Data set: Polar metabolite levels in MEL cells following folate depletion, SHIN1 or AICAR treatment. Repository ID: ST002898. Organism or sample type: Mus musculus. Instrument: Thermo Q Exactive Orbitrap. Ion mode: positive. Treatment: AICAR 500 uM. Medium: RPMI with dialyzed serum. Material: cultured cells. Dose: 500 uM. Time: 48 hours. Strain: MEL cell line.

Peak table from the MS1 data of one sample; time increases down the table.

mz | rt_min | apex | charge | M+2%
212.114 | 5.17 | 3.1e5 | - | -
132.066 | 5.17 | 2.9e5 | - | -
268.104 | 5.17 | 2.9e5 | - | -
346.075 | 5.17 | 2.9e5 | 1 | -
246.061 | 5.17 | 2.8e5 | - | -
214.109 | 5.17 | 2.8e5 | - | -
191.129 | 5.17 | 2.8e5 | - | -
169.061 | 5.17 | 2.7e5 | - | -
278.124 | 5.17 | 2.7e5 | - | -
287.087 | 5.17 | 2.7e5 | - | -
199.181 | 5.17 | 2.6e5 | - | -
227.114 | 5.17 | 2.6e5 | - | -
198.124 | 5.17 | 2.5e5 | - | -
348.093 | 5.17 | 2.4e5 | - | -
273.921 | 5.17 | 2.4e5 | - | -
243.098 | 5.17 | 2.4e5 | - | -
130.159 | 5.20 | 2.0e6 | - | -
103.039 | 5.20 | 9.2e5 | - | -
238.092 | 5.20 | 7.2e5 | - | -
401.069 | 5.20 | 3.7e5 | - | -
239.114 | 5.20 | 2.8e5 | - | -
160.061 | 5.20 | 2.7e5 | - | -
99.075 | 5.24 | 1.9e6 | - | -
97.064 | 5.24 | 6.9e5 | - | -
96.068 | 5.24 | 6.3e5 | - | -
94.053 | 5.24 | 5.7e5 | - | -
124.092 | 5.24 | 4.1e5 | - | -
99.068 | 5.24 | 4.1e5 | - | -
138.043 | 5.27 | 9.2e5 | - | -
111.079 | 5.27 | 8.5e5 | - | -
256.104 | 5.27 | 6.2e5 | - | -
137.040 | 5.27 | 4.4e5 | - | -
295.066 | 5.29 | 1.1e6 | - | -
175.002 | 5.29 | 6.5e5 | - | -
240.109 | 5.29 | 5.1e5 | - | -
284.099 | 5.29 | 4.9e5 | - | -
116.034 | 5.29 | 4.6e5 | - | -
228.098 | 5.29 | 4.4e5 | - | -
273.084 | 5.29 | 3.4e5 | - | -
271.130 | 5.29 | 3.1e5 | - | -
289.141 | 5.29 | 3.0e5 | - | -
150.040 | 5.29 | 2.8e5 | - | -
227.103 | 5.29 | 2.6e5 | - | -
112.051 | 5.32 | 1.3e6 | - | -
74.097 | 5.32 | 5.4e5 | - | -
187.098 | 5.32 | 3.7e5 | - | -
161.092 | 5.32 | 3.2e5 | - | -
214.119 | 5.32 | 3.2e5 | - | -
219.124 | 5.32 | 2.9e5 | - | -
138.086 | 5.32 | 2.7e5 | - | -
112.095 | 5.32 | 2.5e5 | - | -
198.099 | 5.32 | 2.5e5 | - | -
90.055 | 5.32 | 2.4e5 | - | -
200.093 | 5.32 | 2.4e5 | - | -
174.090 | 5.34 | 5.7e5 | - | -
86.084 | 5.34 | 4.6e5 | - | -
319.114 | 5.34 | 3.8e5 | - | -
85.029 | 5.34 | 3.6e5 | - | -
115.123 | 5.34 | 3.0e5 | - | -
173.084 | 5.34 | 3.0e5 | - | -
100.076 | 5.34 | 2.6e5 | - | -
141.102 | 5.34 | 2.5e5 | - | -
82.053 | 5.36 | 1.1e6 | - | -
113.107 | 5.36 | 7.4e5 | - | -
108.068 | 5.36 | 5.5e5 | - | -
147.079 | 5.36 | 3.1e5 | - | -
170.129 | 5.36 | 2.7e5 | - | -
191.129 | 5.36 | 2.6e5 | - | -
194.118 | 5.36 | 2.4e5 | - | -
268.141 | 5.39 | 1.7e6 | 1 | -
275.157 | 5.39 | 6.3e5 | - | -
104.107 | 5.41 | 1.5e6 | - | -
202.071 | 5.41 | 1.4e6 | - | -
321.082 | 5.41 | 8.0e5 | 1 | -
330.080 | 5.41 | 7.3e5 | 1 | -
257.077 | 5.41 | 4.6e5 | - | -
205.082 | 5.41 | 3.7e5 | - | -
257.094 | 5.41 | 3.3e5 | - | -
214.091 | 5.41 | 3.2e5 | - | -
226.180 | 5.41 | 2.9e5 | - | -
213.124 | 5.41 | 2.5e5 | - | -
130.062 | 5.44 | 3.6e5 | - | -
131.082 | 5.46 | 2.2e6 | - | -
141.077 | 5.46 | 2.1e6 | - | -
168.113 | 5.46 | 2.0e6 | - | -
144.113 | 5.46 | 1.9e6 | - | -
102.066 | 5.46 | 1.7e6 | - | -
155.082 | 5.46 | 1.6e6 | - | -
89.071 | 5.46 | 1.6e6 | - | -
116.082 | 5.46 | 1.6e6 | - | -
158.093 | 5.46 | 1.5e6 | - | -
184.108 | 5.46 | 1.3e6 | - | -
207.124 | 5.46 | 1.3e6 | - | -
99.092 | 5.46 | 1.3e6 | - | -
209.104 | 5.46 | 1.2e6 | - | -
172.108 | 5.46 | 1.2e6 | - | -
232.119 | 5.46 | 1.1e6 | - | -
164.082 | 5.46 | 1.1e6 | - | -
234.135 | 5.46 | 1.0e6 | - | -
185.104 | 5.46 | 1.0e6 | - | -
178.098 | 5.46 | 1.0e6 | - | -
139.087 | 5.46 | 9.7e5 | - | -
222.135 | 5.46 | 9.4e5 | - | -
137.071 | 5.46 | 9.4e5 | - | -
211.119 | 5.46 | 8.9e5 | - | -
182.104 | 5.46 | 8.9e5 | - | -
180.113 | 5.46 | 8.8e5 | - | -
108.056 | 5.46 | 8.8e5 | - | -
232.093 | 5.46 | 8.2e5 | - | -
199.119 | 5.46 | 8.1e5 | - | -
238.130 | 5.46 | 8.0e5 | - | -
224.114 | 5.46 | 7.8e5 | - | -
75.055 | 5.46 | 7.4e5 | - | -
250.130 | 5.46 | 7.3e5 | - | -
112.052 | 5.46 | 6.9e5 | - | -
221.104 | 5.46 | 6.7e5 | - | -
212.114 | 5.46 | 6.5e5 | - | -
259.130 | 5.46 | 6.4e5 | - | -
177.077 | 5.46 | 6.3e5 | - | -
152.048 | 5.46 | 6.3e5 | - | -
216.125 | 5.46 | 6.2e5 | - | -
239.114 | 5.46 | 6.0e5 | - | -
157.097 | 5.46 | 5.9e5 | - | -
114.055 | 5.46 | 5.9e5 | - | -
157.109 | 5.46 | 5.6e5 | - | -
117.102 | 5.46 | 5.5e5 | - | -
186.087 | 5.46 | 5.4e5 | - | -
248.114 | 5.46 | 5.3e5 | - | -
277.141 | 5.46 | 5.1e5 | - | -
249.146 | 5.46 | 5.1e5 | - | -
210.099 | 5.46 | 5.1e5 | - | -
261.146 | 5.46 | 5.0e5 | - | -
104.090 | 5.46 | 5.0e5 | - | -
256.131 | 5.46 | 4.9e5 | - | -
273.146 | 5.46 | 4.8e5 | - | -
227.114 | 5.46 | 4.8e5 | - | -
263.125 | 5.46 | 4.6e5 | - | -
173.103 | 5.46 | 4.5e5 | - | -
181.072 | 5.46 | 4.5e5 | - | -
252.145 | 5.46 | 4.5e5 | - | -
225.135 | 5.46 | 4.5e5 | - | -
232.082 | 5.46 | 4.4e5 | - | -
262.130 | 5.46 | 4.4e5 | - | -
226.130 | 5.46 | 4.4e5 | - | -
138.086 | 5.46 | 4.3e5 | - | -
265.141 | 5.46 | 4.2e5 | - | -
113.082 | 5.46 | 4.2e5 | - | -
286.141 | 5.46 | 4.2e5 | - | -
274.141 | 5.46 | 4.1e5 | - | -
258.146 | 5.46 | 4.1e5 | - | -
121.076 | 5.46 | 4.1e5 | - | -
288.157 | 5.46 | 4.1e5 | - | -
270.146 | 5.46 | 4.0e5 | - | -
197.140 | 5.46 | 4.0e5 | - | -
264.146 | 5.46 | 3.9e5 | - | -
251.125 | 5.46 | 3.9e5 | - | -
198.099 | 5.46 | 3.8e5 | - | -
260.125 | 5.46 | 3.8e5 | - | -
96.056 | 5.46 | 3.8e5 | - | -
88.076 | 5.46 | 3.7e5 | - | -
255.135 | 5.46 | 3.7e5 | - | -
124.091 | 5.46 | 3.6e5 | - | -
258.135 | 5.46 | 3.6e5 | - | -
284.125 | 5.46 | 3.5e5 | - | -
200.056 | 5.46 | 3.4e5 | - | -
276.146 | 5.46 | 3.4e5 | - | -
271.130 | 5.46 | 3.4e5 | - | -
213.087 | 5.46 | 3.4e5 | - | -
184.072 | 5.46 | 3.4e5 | - | -
253.130 | 5.46 | 3.3e5 | - | -
216.087 | 5.46 | 3.3e5 | - | -
304.151 | 5.46 | 3.3e5 | - | -
158.129 | 5.46 | 3.3e5 | - | -
205.120 | 5.46 | 3.2e5 | - | -
266.125 | 5.46 | 3.2e5 | - | -
316.151 | 5.46 | 3.2e5 | - | -
147.077 | 5.46 | 3.2e5 | - | -
175.072 | 5.46 | 3.1e5 | - | -
216.098 | 5.46 | 3.1e5 | - | -
289.141 | 5.46 | 3.1e5 | - | -
291.156 | 5.46 | 3.1e5 | - | -
298.141 | 5.46 | 3.1e5 | - | -
300.157 | 5.46 | 3.0e5 | - | -
290.136 | 5.46 | 2.9e5 | - | -
243.098 | 5.46 | 2.9e5 | - | -
303.157 | 5.46 | 2.8e5 | - | -
268.130 | 5.46 | 2.8e5 | - | -
251.114 | 5.46 | 2.7e5 | - | -
186.040 | 5.46 | 2.7e5 | - | -
257.151 | 5.46 | 2.6e5 | - | -
278.123 | 5.46 | 2.6e5 | - | -
265.104 | 5.46 | 2.5e5 | - | -
318.167 | 5.46 | 2.5e5 | - | -
272.125 | 5.46 | 2.5e5 | - | -
287.125 | 5.46 | 2.5e5 | - | -
287.162 | 5.46 | 2.5e5 | - | -
285.089 | 5.46 | 2.5e5 | - | -
255.109 | 5.46 | 2.5e5 | - | -
257.125 | 5.46 | 2.5e5 | - | -
314.172 | 5.46 | 2.4e5 | - | -
